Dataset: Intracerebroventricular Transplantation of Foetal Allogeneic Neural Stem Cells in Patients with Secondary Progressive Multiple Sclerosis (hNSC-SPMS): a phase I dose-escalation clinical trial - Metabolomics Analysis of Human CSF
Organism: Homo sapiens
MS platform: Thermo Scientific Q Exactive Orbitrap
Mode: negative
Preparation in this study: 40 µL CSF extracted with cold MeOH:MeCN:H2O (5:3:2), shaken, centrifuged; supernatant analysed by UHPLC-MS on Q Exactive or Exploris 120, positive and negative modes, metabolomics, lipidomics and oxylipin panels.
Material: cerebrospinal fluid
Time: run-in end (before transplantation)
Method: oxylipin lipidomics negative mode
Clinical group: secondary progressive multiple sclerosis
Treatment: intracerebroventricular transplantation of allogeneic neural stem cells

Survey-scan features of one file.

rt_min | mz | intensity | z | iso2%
0.37 | 162.078 | 2.6e4 | - | -
0.37 | 263.115 | 2.4e4 | - | -
0.38 | 147.067 | 1.1e5 | - | -
0.38 | 228.089 | 4.1e4 | - | -
0.38 | 200.094 | 3.1e4 | - | -
0.38 | 274.132 | 2.7e4 | - | -
0.38 | 170.056 | 2.3e4 | - | -
0.38 | 257.958 | 2.0e4 | - | -
0.39 | 118.040 | 1.1e5 | - | -
0.39 | 216.089 | 5.9e4 | - | -
0.39 | 142.040 | 4.9e4 | - | -
0.39 | 219.089 | 4.8e4 | - | -
0.39 | 199.062 | 4.1e4 | - | -
0.39 | 204.089 | 3.8e4 | - | -
0.39 | 151.062 | 3.7e4 | - | -
0.39 | 158.035 | 3.5e4 | - | -
0.39 | 112.050 | 3.3e4 | - | -
0.39 | 177.041 | 2.4e4 | - | -
0.39 | 199.072 | 2.3e4 | - | -
0.39 | 241.084 | 2.3e4 | - | -
0.39 | 126.019 | 2.0e4 | - | -
0.39 | 139.062 | 1.9e4 | - | -
0.39 | 134.035 | 2.9e5 | - | -
0.39 | 136.051 | 2.7e5 | - | -
0.39 | 145.051 | 1.8e5 | - | -
0.39 | 121.051 | 1.5e5 | - | -
0.39 | 166.061 | 1.0e5 | - | -
0.39 | 126.030 | 5.8e4 | - | -
0.39 | 190.062 | 4.4e4 | - | -
0.39 | 230.105 | 3.8e4 | - | -
0.39 | 242.105 | 3.0e4 | - | -
0.39 | 147.030 | 2.9e4 | - | -
0.39 | 167.046 | 2.7e4 | - | -
0.39 | 259.999 | 2.7e4 | - | -
0.39 | 181.072 | 2.7e4 | - | -
0.39 | 167.057 | 2.7e4 | - | -
0.39 | 218.068 | 2.6e4 | - | -
0.39 | 159.030 | 2.5e4 | - | -
0.39 | 226.073 | 2.4e4 | - | -
0.40 | 163.062 | 2.4e5 | - | -
0.40 | 133.051 | 1.1e5 | - | -
0.40 | 144.056 | 9.1e4 | - | -
0.40 | 123.019 | 7.5e4 | - | -
0.40 | 202.073 | 7.5e4 | - | -
0.40 | 205.073 | 6.3e4 | - | -
0.40 | 150.030 | 6.3e4 | - | -
0.40 | 138.030 | 6.0e4 | - | -
0.40 | 179.057 | 6.0e4 | - | -
0.40 | 172.062 | 4.8e4 | - | -
0.40 | 190.073 | 4.6e4 | - | -
0.40 | 198.078 | 4.0e4 | - | -
0.40 | 116.034 | 3.6e4 | - | -
0.40 | 182.057 | 3.0e4 | - | -
0.40 | 246.100 | 3.0e4 | - | -
0.40 | 240.089 | 2.6e4 | - | -
0.40 | 117.045 | 2.6e4 | - | -
0.40 | 209.068 | 2.5e4 | - | -
0.40 | 272.116 | 2.1e4 | - | -
0.40 | 221.068 | 2.0e4 | - | -
0.40 | 229.084 | 1.9e4 | - | -
0.41 | 175.062 | 1.5e5 | - | -
0.41 | 137.035 | 1.3e5 | - | -
0.41 | 157.051 | 1.3e5 | - | -
0.41 | 189.078 | 1.2e5 | - | -
0.41 | 171.067 | 1.2e5 | - | -
0.41 | 178.062 | 9.2e4 | - | -
0.41 | 161.046 | 7.4e4 | - | -
0.41 | 141.030 | 6.9e4 | - | -
0.41 | 191.057 | 6.4e4 | - | -
0.41 | 155.045 | 5.7e4 | - | -
0.41 | 186.078 | 5.6e4 | - | -
0.41 | 120.019 | 5.1e4 | - | -
0.41 | 217.073 | 4.3e4 | - | -
0.41 | 161.083 | 4.3e4 | - | -
0.41 | 110.043 | 3.9e4 | - | -
0.41 | 203.057 | 3.8e4 | - | -
0.41 | 220.084 | 3.6e4 | - | -
0.41 | 231.089 | 3.4e4 | - | -
0.41 | 168.041 | 3.4e4 | - | -
0.41 | 232.084 | 3.3e4 | - | -
0.41 | 194.057 | 3.0e4 | - | -
0.41 | 208.073 | 2.8e4 | - | -
0.41 | 135.030 | 2.7e4 | - | -
0.41 | 143.035 | 2.7e4 | - | -
0.41 | 200.057 | 2.5e4 | - | -
0.41 | 227.094 | 2.3e4 | - | -
0.41 | 160.062 | 2.2e4 | - | -
0.41 | 561.042 | 2.2e4 | - | -
0.41 | 131.035 | 1.6e5 | - | -
0.41 | 107.035 | 1.5e5 | - | -
0.41 | 159.067 | 1.4e5 | - | -
0.41 | 164.046 | 1.1e5 | - | -
0.41 | 152.046 | 1.0e5 | - | -
0.41 | 187.062 | 1.0e5 | - | -
0.41 | 201.078 | 6.6e4 | - | -
0.41 | 193.073 | 6.4e4 | - | -
0.41 | 156.056 | 5.0e4 | - | -
0.41 | 176.046 | 5.0e4 | - | -
0.41 | 207.088 | 4.7e4 | - | -
0.41 | 214.073 | 4.6e4 | - | -
0.41 | 172.051 | 4.5e4 | - | -
0.41 | 137.046 | 4.1e4 | - | -
0.41 | 213.078 | 3.5e4 | - | -
0.41 | 169.051 | 2.8e4 | - | -
0.41 | 223.083 | 2.4e4 | - | -
0.41 | 244.084 | 2.3e4 | - | -
0.41 | 133.059 | 2.3e4 | - | -
0.41 | 185.046 | 2.2e4 | - | -
0.41 | 255.100 | 2.1e4 | - | -
0.41 | 184.072 | 2.1e4 | - | -
0.41 | 267.073 | 2.0e4 | - | -
0.42 | 122.035 | 2.9e5 | - | -
0.42 | 160.051 | 1.2e5 | - | -
0.42 | 140.046 | 1.1e5 | - | -
0.42 | 149.046 | 1.1e5 | - | -
0.42 | 119.024 | 1.0e5 | - | -
0.42 | 107.043 | 9.7e4 | - | -
0.42 | 146.035 | 8.6e4 | - | -
0.42 | 149.035 | 5.0e4 | - | -
0.42 | 183.067 | 3.8e4 | - | -
0.42 | 162.030 | 3.3e4 | - | -
0.42 | 153.030 | 3.3e4 | - | -
0.42 | 184.062 | 2.8e4 | - | -
0.42 | 149.054 | 2.7e4 | - | -
0.42 | 108.055 | 2.7e4 | - | -
0.42 | 187.928 | 2.6e4 | - | -
0.42 | 234.100 | 2.2e4 | - | -
0.42 | 248.115 | 2.0e4 | - | -
0.43 | 119.034 | 1.8e5 | - | -
0.43 | 177.078 | 9.2e4 | - | -
0.43 | 111.019 | 9.0e4 | - | -
0.43 | 173.046 | 6.3e4 | - | -
0.43 | 135.019 | 3.6e4 | - | -
0.43 | 163.051 | 3.6e4 | - | -
0.43 | 144.922 | 3.1e4 | - | -
0.43 | 181.061 | 2.8e4 | - | -
0.43 | 174.077 | 2.7e4 | - | -
0.43 | 131.043 | 2.5e4 | - | -
0.43 | 176.057 | 2.3e4 | - | -
0.43 | 215.129 | 2.0e4 | - | -
0.43 | 188.057 | 3.4e4 | - | -
0.43 | 210.078 | 2.7e4 | - | -
0.43 | 258.100 | 2.1e4 | - | -
0.43 | 129.018 | 1.9e4 | - | -
0.44 | 186.067 | 2.8e4 | - | -
0.45 | 104.042 | 3.9e4 | - | -
0.45 | 212.094 | 2.4e4 | - | -
0.45 | 256.121 | 2.2e4 | - | -
0.45 | 243.160 | 1.9e4 | - | -
0.45 | 232.989 | 1.9e4 | - | -
0.45 | 245.104 | 3.7e4 | - | -
0.45 | 237.099 | 3.4e4 | - | -
0.45 | 196.072 | 3.2e4 | - | -
0.45 | 216.853 | 2.7e4 | - | -
0.45 | 196.062 | 2.4e4 | - | -
0.45 | 521.083 | 2.1e4 | - | -
0.46 | 210.088 | 4.4e4 | - | -
0.46 | 129.045 | 2.7e4 | - | -
0.46 | 217.952 | 2.3e4 | - | -
0.46 | 194.905 | 2.3e4 | - | -
0.46 | 195.810 | 2.2e4 | - | -
0.46 | 211.908 | 2.0e4 | - | -
0.46 | 259.120 | 3.0e4 | - | -
0.46 | 191.954 | 2.4e4 | - | -
0.46 | 141.055 | 2.2e4 | - | -
0.46 | 121.059 | 2.2e4 | - | -
0.46 | 164.956 | 1.9e4 | - | -
0.47 | 158.072 | 3.2e4 | - | -
0.47 | 218.104 | 2.5e4 | - | -
0.47 | 243.125 | 2.3e4 | - | -
0.48 | 232.120 | 2.6e4 | - | -
0.48 | 223.120 | 2.4e4 | - | -
0.48 | 301.025 | 2.2e4 | - | -
0.48 | 244.120 | 3.1e4 | - | -
0.48 | 283.265 | 2.2e4 | - | -
0.49 | 132.066 | 2.4e4 | - | -
0.49 | 237.924 | 2.1e4 | - | -
0.49 | 135.945 | 2.1e4 | - | -
0.50 | 315.042 | 2.7e4 | - | -
0.50 | 140.058 | 2.6e4 | - | -
0.50 | 170.082 | 2.1e4 | - | -
0.50 | 146.081 | 2.9e4 | - | -
0.50 | 255.135 | 2.7e4 | - | -
0.50 | 205.098 | 2.3e4 | - | -
0.50 | 356.831 | 2.0e4 | - | -
0.51 | 176.092 | 3.9e4 | - | -
0.51 | 138.074 | 2.0e4 | - | -
0.52 | 192.114 | 3.4e4 | - | -
0.52 | 211.109 | 2.5e4 | - | -
0.52 | 249.978 | 3.0e4 | - | -
0.52 | 242.056 | 2.5e4 | - | -
0.53 | 323.885 | 3.6e4 | - | -
0.53 | 166.924 | 3.1e4 | - | -
0.53 | 204.966 | 2.8e4 | - | -
0.53 | 219.125 | 2.7e4 | - | -
0.53 | 140.082 | 2.3e4 | - | -
0.54 | 265.878 | 5.8e4 | - | -
0.54 | 308.905 | 5.1e4 | - | -
0.54 | 289.923 | 3.6e4 | - | -
0.54 | 136.931 | 3.0e4 | - | -
0.54 | 219.845 | 3.0e4 | - | -
0.54 | 208.953 | 2.8e4 | - | -
0.54 | 276.914 | 1.5e5 | - | -
0.54 | 286.958 | 1.2e5 | - | -
0.54 | 126.988 | 9.1e4 | - | -
0.54 | 278.908 | 8.7e4 | - | -
0.54 | 155.978 | 8.0e4 | - | -
0.54 | 154.983 | 7.5e4 | - | -
0.54 | 146.970 | 7.3e4 | - | -
0.54 | 256.964 | 7.3e4 | - | -
0.54 | 305.910 | 6.6e4 | - | -
0.54 | 400.938 | 6.4e4 | - | -
0.54 | 118.965 | 6.2e4 | - | -
0.54 | 184.903 | 5.9e4 | - | -
0.54 | 260.942 | 5.5e4 | - | -
0.54 | 391.884 | 5.1e4 | - | -
0.54 | 305.927 | 5.1e4 | - | -
0.54 | 434.867 | 4.5e4 | - | -
0.54 | 280.905 | 4.3e4 | - | -
0.54 | 332.963 | 4.2e4 | - | -
0.54 | 230.909 | 4.1e4 | - | -
0.54 | 210.950 | 3.8e4 | - | -
0.54 | 116.985 | 3.7e4 | - | -
0.54 | 178.948 | 3.6e4 | - | -
0.54 | 315.006 | 3.3e4 | - | -
0.54 | 200.005 | 3.1e4 | - | -
0.55 | 171.014 | 2.7e5 | 1 | 15
0.55 | 203.004 | 2.7e5 | 1 | 15
0.55 | 114.987 | 2.2e5 | - | -
0.55 | 129.003 | 2.1e5 | 1 | -
0.55 | 290.934 | 2.0e5 | - | -
0.55 | 217.020 | 1.4e5 | - | -
0.55 | 231.916 | 1.1e5 | - | -
0.55 | 306.909 | 1.1e5 | - | -
0.55 | 208.961 | 1.0e5 | - | -
0.55 | 255.980 | 9.2e4 | - | -
0.55 | 316.985 | 7.9e4 | - | -
0.55 | 529.091 | 6.9e4 | 1 | -
0.55 | 294.947 | 6.8e4 | - | -
0.55 | 385.962 | 6.7e4 | - | -
0.55 | 313.922 | 6.5e4 | - | -
0.55 | 405.864 | 6.3e4 | - | -
0.55 | 243.980 | 5.8e4 | - | -
0.55 | 263.918 | 5.1e4 | - | -
0.55 | 300.973 | 4.6e4 | - | -
0.55 | 201.025 | 4.5e4 | - | -
0.55 | 229.020 | 4.5e4 | - | -
0.55 | 154.098 | 4.4e4 | - | -
0.55 | 297.878 | 4.3e4 | - | -
0.55 | 216.995 | 4.2e4 | - | -
0.55 | 330.975 | 4.2e4 | - | -
0.55 | 168.999 | 4.1e4 | - | -
0.55 | 280.912 | 4.1e4 | - | -
0.55 | 518.895 | 4.0e4 | - | -
0.55 | 261.047 | 3.9e4 | - | -
0.55 | 427.933 | 3.9e4 | - | -
0.55 | 197.005 | 3.7e4 | - | -
0.55 | 310.986 | 3.6e4 | - | -
0.55 | 143.019 | 3.5e4 | - | -
0.55 | 189.008 | 3.5e4 | - | -
0.55 | 290.941 | 3.4e4 | - | -
0.55 | 192.975 | 3.1e4 | - | -
0.55 | 331.001 | 3.0e4 | - | -
0.55 | 172.993 | 3.0e4 | - | -
0.55 | 164.934 | 2.0e5 | - | -
0.55 | 284.996 | 1.8e5 | 1 | 33
0.55 | 358.945 | 1.1e5 | - | -
0.55 | 418.891 | 1.0e5 | - | -
0.55 | 516.898 | 8.8e4 | - | -
0.55 | 361.892 | 8.3e4 | - | -
0.55 | 302.930 | 7.9e4 | - | -
0.55 | 234.935 | 7.8e4 | - | -
0.55 | 139.983 | 7.7e4 | - | -
0.55 | 502.918 | 7.2e4 | - | -
0.55 | 314.970 | 6.8e4 | - | -
0.55 | 359.946 | 5.6e4 | - | -
0.55 | 422.887 | 4.2e4 | - | -
0.55 | 452.948 | 4.2e4 | - | -
0.55 | 253.965 | 4.2e4 | - | -
0.55 | 426.919 | 4.1e4 | - | -
0.55 | 303.938 | 3.7e4 | - | -
0.55 | 292.930 | 3.6e4 | - | -
0.55 | 330.949 | 3.6e4 | - | -
0.55 | 182.082 | 3.6e4 | - | -
0.55 | 134.894 | 3.4e4 | - | -
0.55 | 309.905 | 2.9e4 | - | -
0.55 | 100.932 | 2.9e4 | - | -
0.55 | 251.115 | 2.7e4 | - | -
0.56 | 322.942 | 2.2e5 | 1 | 29
0.56 | 389.887 | 2.0e5 | - | -
0.56 | 307.907 | 1.5e5 | - | -
0.56 | 384.961 | 1.5e5 | - | -
0.56 | 136.939 | 1.4e5 | - | -
0.56 | 278.915 | 1.1e5 | - | -
0.56 | 276.954 | 9.1e4 | - | -
0.56 | 278.925 | 8.5e4 | - | -
0.56 | 216.969 | 8.2e4 | - | -
0.56 | 200.989 | 7.8e4 | - | -
0.56 | 472.925 | 7.7e4 | - | -
0.56 | 247.911 | 7.0e4 | - | -
0.56 | 420.889 | 6.9e4 | - | -
0.56 | 501.922 | 6.7e4 | - | -
0.56 | 421.888 | 6.7e4 | - | -
0.56 | 470.905 | 6.4e4 | - | -
0.56 | 503.868 | 6.0e4 | - | -
0.56 | 289.949 | 6.0e4 | - | -
0.56 | 360.942 | 5.3e4 | - | -
0.56 | 269.960 | 5.0e4 | - | -
0.56 | 247.031 | 4.9e4 | - | -
0.56 | 473.926 | 4.9e4 | - | -
0.56 | 175.968 | 4.6e4 | - | -
0.56 | 474.923 | 4.4e4 | - | -
0.56 | 236.933 | 4.4e4 | - | -
0.56 | 459.872 | 4.3e4 | - | -
0.56 | 279.912 | 4.3e4 | - | -
0.56 | 376.910 | 4.2e4 | - | -
0.56 | 458.871 | 4.2e4 | - | -
0.56 | 260.951 | 4.0e4 | - | -
0.56 | 398.976 | 3.8e4 | - | -
0.56 | 369.960 | 3.6e4 | - | -
0.56 | 267.875 | 3.3e4 | - | -
0.56 | 670.030 | 3.1e4 | - | -
0.56 | 260.919 | 3.0e4 | - | -
0.56 | 185.030 | 3.0e4 | - | -
0.57 | 120.954 | 1.3e5 | - | -
0.57 | 164.944 | 1.0e5 | - | -
0.57 | 390.917 | 6.3e4 | - | -
0.57 | 294.880 | 6.1e4 | - | -
0.57 | 142.983 | 5.9e4 | - | -
0.57 | 380.927 | 5.7e4 | - | -
0.57 | 102.987 | 5.3e4 | - | -
0.57 | 273.911 | 5.1e4 | - | -
0.57 | 122.951 | 4.1e4 | - | -
0.57 | 412.876 | 4.0e4 | - | -
0.57 | 236.140 | 3.8e4 | - | -
0.57 | 248.919 | 3.8e4 | - | -
0.57 | 115.988 | 2.9e4 | - | -
0.57 | 259.079 | 1.3e5 | - | -
0.57 | 159.981 | 1.1e5 | - | -
0.57 | 426.932 | 8.3e4 | - | -
0.57 | 428.930 | 4.6e4 | - | -
0.57 | 607.040 | 3.0e4 | - | -
0.58 | 340.947 | 2.4e5 | 1 | 30
0.58 | 343.894 | 1.4e5 | - | -
0.58 | 232.923 | 1.1e5 | - | -
0.58 | 160.982 | 9.2e4 | - | -
0.58 | 356.924 | 7.4e4 | - | -
0.58 | 285.008 | 7.0e4 | - | -
0.58 | 232.931 | 6.0e4 | - | -
0.58 | 327.066 | 5.9e4 | - | -
0.58 | 222.125 | 4.7e4 | - | -
0.58 | 411.881 | 2.2e5 | - | -
0.58 | 292.975 | 1.7e5 | - | -
0.58 | 270.992 | 1.6e5 | - | -
0.58 | 173.104 | 1.4e5 | - | -
0.58 | 338.980 | 1.0e5 | - | -
0.58 | 360.962 | 1.0e5 | - | -
0.58 | 380.939 | 1.0e5 | - | -
0.58 | 428.949 | 8.3e4 | - | -
0.58 | 192.928 | 6.4e4 | - | -
0.58 | 142.995 | 6.3e4 | - | -
0.58 | 547.856 | 6.0e4 | - | -
0.58 | 173.030 | 5.0e4 | - | -
0.58 | 159.187 | 4.1e4 | - | -
0.59 | 612.896 | 2.9e5 | 1 | 39
0.59 | 171.027 | 2.7e5 | - | -
0.59 | 680.884 | 2.2e5 | - | -
0.59 | 254.917 | 1.9e5 | - | -
0.59 | 258.916 | 1.7e5 | - | -
0.59 | 748.871 | 1.6e5 | 1 | -
0.59 | 396.891 | 1.6e5 | - | -
0.59 | 297.901 | 1.6e5 | - | -
0.59 | 406.967 | 1.5e5 | - | -
0.59 | 462.878 | 1.4e5 | - | -
0.59 | 254.926 | 1.4e5 | - | -
0.59 | 224.999 | 1.3e5 | - | -
0.59 | 322.914 | 9.5e4 | - | -
0.59 | 328.904 | 8.4e4 | - | -
0.59 | 193.926 | 8.1e4 | - | -
0.59 | 239.015 | 6.9e4 | - | -
0.59 | 129.975 | 6.8e4 | - | -
0.59 | 337.893 | 6.1e4 | - | -
0.59 | 154.995 | 6.0e4 | - | -
0.59 | 463.041 | 5.9e4 | - | -
0.59 | 336.942 | 5.7e4 | - | -
0.59 | 342.873 | 5.5e4 | - | -
0.59 | 164.956 | 3.7e4 | - | -
0.59 | 700.913 | 2.3e5 | - | -
0.59 | 213.085 | 2.2e5 | - | -
0.59 | 433.875 | 1.8e5 | - | -
0.59 | 501.863 | 1.6e5 | - | -
0.59 | 194.973 | 1.5e5 | - | -
0.59 | 598.853 | 1.4e5 | - | -
0.59 | 666.841 | 1.3e5 | - | -
0.59 | 329.902 | 1.3e5 | - | -
0.59 | 569.851 | 1.2e5 | - | -
0.59 | 530.866 | 1.1e5 | - | -
0.59 | 322.904 | 1.1e5 | - | -
0.59 | 261.914 | 1.1e5 | - | -
0.59 | 131.081 | 1.0e5 | - | -
